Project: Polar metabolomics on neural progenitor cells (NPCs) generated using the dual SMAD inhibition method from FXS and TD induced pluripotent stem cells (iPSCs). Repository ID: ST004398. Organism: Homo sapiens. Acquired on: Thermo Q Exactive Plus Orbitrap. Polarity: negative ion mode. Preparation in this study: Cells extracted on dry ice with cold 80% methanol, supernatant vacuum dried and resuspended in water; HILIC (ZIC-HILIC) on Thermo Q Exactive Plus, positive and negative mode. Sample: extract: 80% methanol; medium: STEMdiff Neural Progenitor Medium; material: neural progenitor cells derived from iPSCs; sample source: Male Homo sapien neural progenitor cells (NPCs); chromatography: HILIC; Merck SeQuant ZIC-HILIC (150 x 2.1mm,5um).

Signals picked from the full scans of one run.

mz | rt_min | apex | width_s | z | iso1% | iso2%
157.051 | 6.36 | 4.9e6 | 34 | 1 | 8 | -
120.055 | 6.36 | 4.6e6 | 34 | - | - | -
105.045 | 6.36 | 4.6e6 | 34 | - | - | -
171.067 | 6.36 | 4.3e6 | 34 | 1 | 13 | -
133.051 | 6.36 | 4.2e6 | 34 | 1 | 7 | -
159.067 | 6.36 | 4.2e6 | 24 | 1 | 8 | -
81.044 | 6.36 | 4.1e6 | 48 | 1 | 5 | -
107.024 | 6.36 | 3.8e6 | 23 | - | - | -
123.055 | 6.36 | 3.7e6 | 34 | 1 | 7 | -
186.078 | 6.36 | 3.6e6 | 33 | 1 | 9 | 9
124.050 | 6.36 | 3.5e6 | 13 | - | - | -
175.062 | 6.36 | 3.3e6 | 24 | 1 | 8 | -
82.040 | 6.36 | 3.2e6 | 9 | - | - | -
108.019 | 6.36 | 3.2e6 | 11 | - | - | -
147.067 | 6.36 | 3.2e6 | 26 | 1 | 7 | -
110.035 | 6.36 | 3.2e6 | 24 | - | - | -
162.066 | 6.36 | 3.0e6 | 24 | 1 | 8 | 13
121.040 | 6.36 | 2.9e6 | 23 | - | - | -
95.024 | 6.36 | 2.9e6 | 17 | - | - | -
93.008 | 6.36 | 2.6e6 | 17 | - | - | -
99.019 | 6.36 | 2.6e6 | 11 | - | - | -
149.046 | 6.36 | 2.6e6 | 17 | - | - | -
189.077 | 6.36 | 2.5e6 | 24 | 1 | 10 | -
125.034 | 6.36 | 2.5e6 | 11 | - | - | -
138.066 | 6.36 | 2.5e6 | 17 | - | - | -
177.077 | 6.36 | 2.3e6 | 24 | - | - | -
172.062 | 6.36 | 2.3e6 | 23 | - | - | -
111.055 | 6.36 | 2.3e6 | 27 | - | - | -
187.062 | 6.36 | 2.3e6 | 21 | - | - | -
86.023 | 6.36 | 2.3e6 | 47 | - | - | -
90.008 | 6.36 | 2.2e6 | 14 | - | - | -
161.046 | 6.36 | 2.0e6 | 23 | - | - | -
173.082 | 6.36 | 2.0e6 | 24 | 1 | 10 | -
173.046 | 6.36 | 2.0e6 | 26 | - | - | -
202.073 | 6.36 | 1.9e6 | 24 | - | - | -
137.035 | 6.36 | 1.8e6 | 34 | - | - | -
134.071 | 6.36 | 1.8e6 | 17 | - | - | -
198.078 | 6.36 | 1.8e6 | 34 | 1 | 15 | -
111.019 | 6.36 | 1.8e6 | 17 | - | - | -
146.035 | 6.36 | 1.7e6 | 34 | - | - | -
160.051 | 6.36 | 1.7e6 | 34 | - | - | -
94.003 | 6.36 | 1.7e6 | 7 | - | - | -
152.045 | 6.36 | 1.7e6 | 17 | - | - | -
114.018 | 6.36 | 1.6e6 | 24 | - | - | -
216.089 | 6.36 | 1.6e6 | 24 | - | - | -
184.062 | 6.36 | 1.5e6 | 17 | - | - | -
116.024 | 6.36 | 1.5e6 | 17 | - | - | -
96.055 | 6.36 | 1.5e6 | 26 | - | - | -
150.030 | 6.36 | 1.5e6 | 17 | - | - | -
164.046 | 6.36 | 1.5e6 | 24 | - | - | -
116.070 | 6.43 | 6.8e6 | 14 | 1 | 6 | -
91.029 | 6.51 | 6.1e6 | 9 | - | - | -
158.045 | 6.58 | 1.5e6 | 16 | - | - | -
94.979 | 6.62 | 8.2e6 | 118 | - | - | -
114.055 | 6.65 | 1.9e7 | 13 | 1 | 6 | 1
93.033 | 6.72 | 2.4e6 | 67 | - | - | -
180.066 | 6.74 | 1.1e7 | 14 | 1 | 9 | -
134.035 | 6.74 | 5.3e6 | 18 | 1 | 6 | -
92.024 | 6.74 | 4.8e6 | 20 | - | - | -
124.050 | 6.74 | 3.2e6 | 18 | - | - | -
94.003 | 6.74 | 1.6e6 | 13 | - | - | -
106.040 | 6.76 | 5.2e7 | 7 | 1 | 6 | 2
107.035 | 6.76 | 2.3e7 | 14 | 1 | 5 | -
145.051 | 6.76 | 1.3e7 | 18 | 1 | 7 | 3
91.029 | 6.76 | 8.8e6 | 14 | - | - | -
131.035 | 6.76 | 6.2e6 | 18 | - | - | -
148.051 | 6.76 | 5.8e6 | 14 | 1 | 8 | -
122.035 | 6.76 | 5.3e6 | 18 | - | - | -
136.050 | 6.76 | 5.2e6 | 18 | 1 | 7 | -
157.051 | 6.76 | 5.1e6 | 18 | - | - | -
163.062 | 6.76 | 4.9e6 | 18 | 1 | 8 | 4
120.055 | 6.76 | 4.7e6 | 16 | 1 | 7 | -
105.045 | 6.76 | 4.5e6 | 18 | 1 | 7 | 65
118.040 | 6.76 | 4.4e6 | 18 | - | - | -
171.067 | 6.76 | 4.4e6 | 18 | - | - | -
133.051 | 6.76 | 4.2e6 | 18 | 1 | 6 | 28
130.040 | 6.76 | 4.1e6 | 18 | 1 | 9 | -
150.066 | 6.76 | 3.9e6 | 18 | 1 | 7 | -
159.067 | 6.76 | 3.9e6 | 18 | - | - | -
186.078 | 6.76 | 3.5e6 | 18 | - | - | -
107.024 | 6.76 | 3.2e6 | 18 | 1 | 7 | -
147.067 | 6.76 | 3.0e6 | 18 | - | - | -
110.035 | 6.76 | 2.7e6 | 17 | - | - | -
108.019 | 6.76 | 2.5e6 | 18 | - | - | -
123.044 | 6.76 | 2.4e6 | 117 | - | - | -
149.046 | 6.76 | 2.3e6 | 18 | - | - | -
187.062 | 6.76 | 2.3e6 | 18 | 1 | 10 | -
202.073 | 6.76 | 2.3e6 | 18 | - | - | -
93.008 | 6.76 | 2.2e6 | 14 | - | - | -
177.077 | 6.76 | 2.2e6 | 18 | 1 | 10 | -
172.062 | 6.76 | 2.2e6 | 18 | - | - | -
90.008 | 6.76 | 2.1e6 | 14 | - | - | -
198.078 | 6.76 | 2.1e6 | 18 | - | - | -
100.998 | 6.76 | 2.0e6 | 6 | - | - | -
144.056 | 6.76 | 2.0e6 | 18 | 1 | 8 | 44
161.046 | 6.76 | 2.0e6 | 18 | - | - | -
160.051 | 6.76 | 1.9e6 | 17 | - | - | -
173.046 | 6.76 | 1.8e6 | 18 | - | - | -
137.035 | 6.76 | 1.8e6 | 17 | - | - | -
173.082 | 6.76 | 1.8e6 | 20 | - | - | -
